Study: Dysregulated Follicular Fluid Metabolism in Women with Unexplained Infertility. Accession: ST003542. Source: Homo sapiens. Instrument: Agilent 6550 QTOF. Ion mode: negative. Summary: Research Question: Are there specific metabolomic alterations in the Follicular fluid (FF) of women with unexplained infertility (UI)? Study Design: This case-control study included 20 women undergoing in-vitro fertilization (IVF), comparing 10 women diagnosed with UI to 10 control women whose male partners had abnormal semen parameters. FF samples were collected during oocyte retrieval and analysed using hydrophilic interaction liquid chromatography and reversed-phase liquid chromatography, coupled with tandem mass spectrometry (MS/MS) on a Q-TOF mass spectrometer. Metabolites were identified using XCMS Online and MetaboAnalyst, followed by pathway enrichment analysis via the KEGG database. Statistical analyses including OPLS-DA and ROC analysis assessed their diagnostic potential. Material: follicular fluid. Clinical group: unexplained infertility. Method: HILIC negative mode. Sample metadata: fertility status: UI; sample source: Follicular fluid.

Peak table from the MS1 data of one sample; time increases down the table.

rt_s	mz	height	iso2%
609	277.122	8.3e2	-
609	431.166	7.9e2	-
609	349.179	6.9e2	-
609	442.565	6.7e2	-
609	650.065	6.4e2	-
614	441.190	4.9e3	-
614	517.055	3.6e3	-
614	202.067	3.5e3	-
614	277.051	3.5e3	-
614	247.075	2.7e3	-
614	379.154	2.6e3	-
614	153.865	2.5e3	-
614	521.148	2.5e3	-
614	441.098	2.4e3	-
614	467.146	2.3e3	-
614	555.111	2.0e3	-
614	357.089	1.8e3	-
614	385.107	1.7e3	-
614	145.012	1.5e3	-
614	381.089	1.5e3	-
614	212.965	1.4e3	-
614	487.058	1.4e3	-
614	304.099	1.3e3	-
614	337.144	1.3e3	-
614	138.052	1.2e3	-
614	152.032	1.2e3	-
614	516.559	1.2e3	-
614	117.031	1.1e3	-
614	232.059	1.1e3	-
614	515.557	9.4e2	-
614	184.057	8.3e2	-
619	483.125	4.5e3	-
619	300.103	4.4e3	-
619	205.067	3.3e3	-
619	155.862	1.6e3	-
619	151.004	1.2e3	-
619	360.102	1.1e3	-
619	115.917	9.9e2	-
619	449.160	9.3e2	-
619	238.049	9.3e2	-
619	176.946	9.1e2	-
619	673.172	8.2e2	-
619	132.994	8.2e2	-
619	169.056	7.8e2	-
619	573.263	7.0e2	-
624	142.047	3.7e3	-
624	325.088	3.3e3	-
624	491.114	1.9e3	-
624	257.108	1.9e3	-
624	304.058	1.4e3	-
624	155.079	8.7e2	-
624	249.093	8.5e2	-
624	721.223	8.0e2	-
629	489.153	2.8e3	-
629	405.097	1.9e3	-
629	174.038	1.4e3	-
629	245.101	1.3e3	-
629	430.132	9.6e2	-
629	133.047	8.6e2	-
631	343.096	3.5e3	-
631	329.083	3.4e3	-
631	352.132	1.5e3	-
631	315.066	1.4e3	-
631	231.046	1.4e3	-
631	535.139	1.2e3	-
631	442.066	1.1e3	-
631	151.036	1.1e3	-
631	409.165	1.0e3	-
631	524.060	9.8e2	-
631	156.940	9.5e2	-
631	473.162	8.8e2	-
631	305.115	8.8e2	-
634	361.101	3.3e3	-
634	307.062	2.7e3	-
634	497.156	1.6e3	-
634	207.082	1.1e3	-
634	365.143	6.7e2	-
639	199.033	3.0e3	-
639	481.088	9.5e2	-
639	545.140	8.1e2	-
643	101.058	4.7e3	-
643	160.058	3.9e3	-
643	257.062	3.7e3	-
643	486.555	2.9e3	-
643	409.077	2.7e3	-
643	549.246	2.5e3	-
643	198.072	2.1e3	-
643	233.097	1.7e3	-
643	393.111	1.3e3	-
643	236.911	1.3e3	-
643	419.119	8.2e2	-
643	419.073	7.8e2	-
643	167.833	7.6e2	-
643	587.172	7.1e2	-
643	297.098	6.2e2	-
643	421.106	5.8e2	-
643	629.145	5.4e2	-
646	193.047	3.7e3	-
646	163.056	3.7e3	-
646	393.073	3.7e3	-
646	291.096	3.5e3	-
646	190.068	3.4e3	-
646	183.073	2.3e3	-
646	328.171	2.1e3	-
646	465.103	2.0e3	-
646	305.079	2.0e3	-
646	322.108	1.8e3	-
646	127.037	1.4e3	-
646	230.063	1.4e3	-
646	289.086	1.1e3	-
646	435.123	9.3e2	-
646	362.132	9.2e2	-
646	245.049	7.0e2	-
651	271.077	4.7e3	-
651	407.126	1.5e3	-
651	511.084	1.3e3	-
651	181.047	1.1e3	-
651	327.074	1.1e3	-
651	136.013	9.8e2	-
651	126.901	7.1e2	-
651	139.003	6.6e2	-
651	493.109	6.5e2	-
651	541.148	6.1e2	-
651	431.167	6.0e2	-
651	461.160	5.6e2	-
651	429.071	5.5e2	-
651	147.006	4.8e2	-
656	509.121	1.8e3	-
656	121.027	1.8e3	-
656	599.134	1.8e3	-
656	185.052	1.4e3	-
656	573.234	1.4e3	-
656	392.101	1.4e3	-
656	397.096	1.2e3	-
656	153.053	9.2e2	-
656	527.142	7.1e2	-
656	169.830	7.0e2	-
656	519.163	6.0e2	-
656	708.581	6.0e2	-
656	116.926	5.7e2	-
660	369.095	4.9e3	-
660	551.168	4.8e3	-
660	321.076	4.6e3	-
660	131.068	3.0e3	-
660	119.031	2.5e3	-
660	350.104	2.0e3	-
660	349.095	1.9e3	-
660	217.845	1.5e3	-
660	110.022	1.2e3	-
660	529.118	9.8e2	-
660	213.015	9.5e2	-
660	163.021	8.2e2	-
660	402.134	7.5e2	-
660	124.038	6.7e2	-
660	511.136	6.0e2	-
665	380.150	4.5e3	-
665	461.102	4.4e3	-
665	169.058	2.5e3	-
665	501.173	1.8e3	-
665	681.287	1.1e3	-
665	521.138	5.3e2	-
670	439.084	7.9e2	-
670	473.070	6.6e2	-
670	154.994	4.5e2	-
674	423.087	3.4e3	-
674	301.097	2.4e3	-
674	415.104	2.2e3	-
674	311.021	1.6e3	-
674	223.038	1.2e3	-
674	256.055	1.2e3	-
674	111.042	5.1e2	-
679	353.102	3.0e3	-
679	453.136	1.7e3	-
679	403.165	1.5e3	-
679	135.062	1.5e3	-
679	275.039	8.4e2	-
679	255.048	6.1e2	-
679	411.143	5.2e2	-
683	221.026	4.4e3	-
683	235.077	4.4e3	-
683	363.133	3.0e3	-
683	377.149	2.5e3	-
683	397.126	1.9e3	-
683	241.035	1.7e3	-
683	303.064	1.5e3	-
683	352.119	7.4e2	-
683	409.087	6.6e2	-
683	278.080	4.0e2	-
688	137.031	4.1e3	-
688	487.155	2.7e3	-
688	205.067	2.3e3	-
688	657.175	1.7e3	-
688	277.087	1.6e3	-
688	123.899	7.7e2	-
688	412.106	6.6e2	-
688	186.073	6.5e2	-
688	372.102	6.4e2	-
688	246.093	5.0e2	-
693	242.063	2.3e3	-
693	273.051	1.4e3	-
693	117.052	1.2e3	-
693	315.041	9.9e2	-
693	261.808	9.2e2	-
693	141.016	8.6e2	-
693	217.073	7.7e2	-
693	130.963	7.1e2	-
693	269.038	6.5e2	-
693	196.873	5.7e2	-
698	193.032	4.4e3	-
698	292.096	1.9e3	-
698	185.052	1.7e3	-
698	263.071	1.7e3	-
698	172.838	1.6e3	-
698	197.040	1.5e3	-
698	351.123	8.6e2	-
698	274.090	7.9e2	-
698	285.039	7.2e2	-
698	172.954	5.6e2	-
698	203.795	4.9e2	-
698	567.159	3.9e2	-
703	223.835	2.9e3	-
703	399.109	2.2e3	-
703	335.057	2.0e3	-
703	287.058	1.6e3	-
703	206.062	1.6e3	-
703	119.046	1.3e3	-
703	174.835	1.2e3	-
703	256.817	1.2e3	-
703	335.923	1.0e3	-
703	253.073	8.7e2	-
703	349.108	8.4e2	-
703	301.027	8.0e2	-
703	190.011	7.7e2	-
703	483.063	6.2e2	-
703	176.833	6.1e2	-
703	537.148	5.4e2	-
703	749.199	5.1e2	-
708	174.952	3.9e3	-
708	181.069	3.9e3	-
708	105.016	2.1e3	-
708	103.037	1.4e3	-
708	258.814	1.2e3	-
708	583.159	1.1e3	-
708	387.089	9.4e2	-
708	473.144	8.8e2	-
708	319.085	8.7e2	-
708	364.064	8.3e2	-
708	260.109	8.1e2	-
708	585.175	6.3e2	-
712	331.062	4.0e3	-
712	427.103	2.6e3	-
712	163.836	2.4e3	-
712	441.109	2.4e3	-
712	215.063	2.2e3	-
712	331.103	1.5e3	-
712	222.838	1.3e3	-
712	533.143	1.2e3	-
712	383.113	1.2e3	-
712	144.062	1.0e3	-
712	310.086	9.0e2	-
712	453.121	8.4e2	-
712	477.102	7.6e2	-
712	378.094	6.5e2	-
712	713.216	5.2e2	-
712	558.193	4.4e2	-
712	124.037	4.4e2	-
712	573.253	4.3e2	-
712	469.118	3.5e2	-
717	259.811	4.7e3	-
717	146.042	3.0e3	-
717	329.082	2.8e3	-
717	471.161	2.2e3	-
717	173.042	1.9e3	-
717	158.042	1.8e3	-
717	235.042	1.2e3	-
717	203.057	1.1e3	-
717	499.102	1.1e3	-
717	389.149	9.9e2	-
717	357.081	9.1e2	-
717	146.078	8.4e2	-
717	362.131	8.3e2	-
717	128.007	7.5e2	-
717	449.067	6.3e2	-
717	330.081	5.6e2	-
717	257.020	5.5e2	-
717	342.020	5.1e2	-
717	397.164	4.1e2	-
721	293.082	3.4e3	-
721	159.026	3.1e3	-
721	297.078	2.8e3	-
721	425.135	2.7e3	-
721	299.038	2.2e3	-
721	435.085	1.6e3	-
721	253.018	1.4e3	-
721	227.020	1.2e3	-
721	334.109	1.2e3	-
721	427.138	1.0e3	-
721	282.086	8.9e2	-
721	119.015	8.8e2	-
721	116.032	8.1e2	-
721	390.119	7.9e2	-
721	150.046	6.7e2	-
721	378.089	6.5e2	-
721	437.076	6.1e2	-
721	260.811	5.1e2	-
721	431.168	4.7e2	-
726	337.107	2.1e3	-
726	675.186	1.8e3	-
726	293.047	1.8e3	-
726	262.087	1.7e3	-
726	403.118	1.7e3	-
726	220.841	1.7e3	-
726	337.063	1.5e3	-
726	230.061	1.4e3	-
726	465.102	1.2e3	-
726	395.149	9.0e2	-
726	529.124	8.6e2	-
726	495.110	8.6e2	-
726	445.062	6.8e2	-
726	218.098	6.4e2	-
726	201.830	6.4e2	-
726	174.047	5.0e2	-
726	364.118	4.1e2	-
731	187.032	4.5e3	-
731	322.108	3.0e3	-
731	259.041	2.3e3	-
731	227.060	1.3e3	-
731	213.046	1.2e3	-
731	320.092	9.8e2	-
731	409.094	8.9e2	-
731	553.147	8.5e2	-
731	360.102	7.1e2	-
731	431.118	6.1e2	-
731	255.020	6.1e2	-
731	375.894	5.0e2	-
731	687.195	4.1e2	-
735	184.872	2.2e3	-
735	147.062	1.4e3	-
735	186.869	8.4e2	-
735	559.179	5.5e2	-
735	324.089	4.9e2	-
735	481.119	4.8e2	-
735	170.829	4.7e2	-
741	309.003	2.3e3	-
741	385.107	1.2e3	-
741	144.031	1.1e3	-
741	551.168	9.0e2	-
741	308.008	6.2e2	-
741	124.012	5.3e2	-
741	168.831	3.1e2	-
746	361.084	4.2e3	-
746	381.130	2.9e3	-
746	411.072	1.5e3	-
746	313.054	1.5e3	-
746	424.090	1.5e3	-
746	327.015	9.6e2	-
746	188.051	8.9e2	-
746	233.025	8.9e2	-
746	457.113	8.8e2	-
746	203.795	6.1e2	-
746	412.101	5.8e2	-
746	222.063	5.8e2	-
746	213.014	5.0e2	-
746	495.560	4.4e2	-
750	117.016	3.4e3	-
750	307.095	2.9e3	-
750	272.073	2.5e3	-
750	399.107	2.3e3	-
750	305.059	1.3e3	-
750	297.074	1.3e3	-
750	271.042	9.0e2	-
750	165.832	7.8e2	-
750	299.947	6.7e2	-
750	687.205	6.6e2	-
750	203.051	6.1e2	-
750	475.119	5.9e2	-
750	125.896	4.9e2	-
750	107.047	3.4e2	-
755	220.077	4.1e3	-
755	389.103	3.8e3	-
755	239.099	3.3e3	-
755	193.811	2.6e3	-
755	323.090	1.7e3	-
755	117.052	1.5e3	-
755	264.103	1.5e3	-
755	325.107	1.4e3	-
755	145.046	1.2e3	-
755	315.067	1.2e3	-
755	230.063	1.1e3	-
755	371.899	1.1e3	-
755	645.178	7.6e2	-
755	181.070	7.1e2	-
755	273.051	7.1e2	-
755	115.036	6.8e2	-
755	496.122	6.3e2	-
755	152.992	6.1e2	-
755	181.013	5.0e2	-
755	452.132	4.4e2	-
755	531.144	3.8e2	-
761	343.075	3.7e3	-
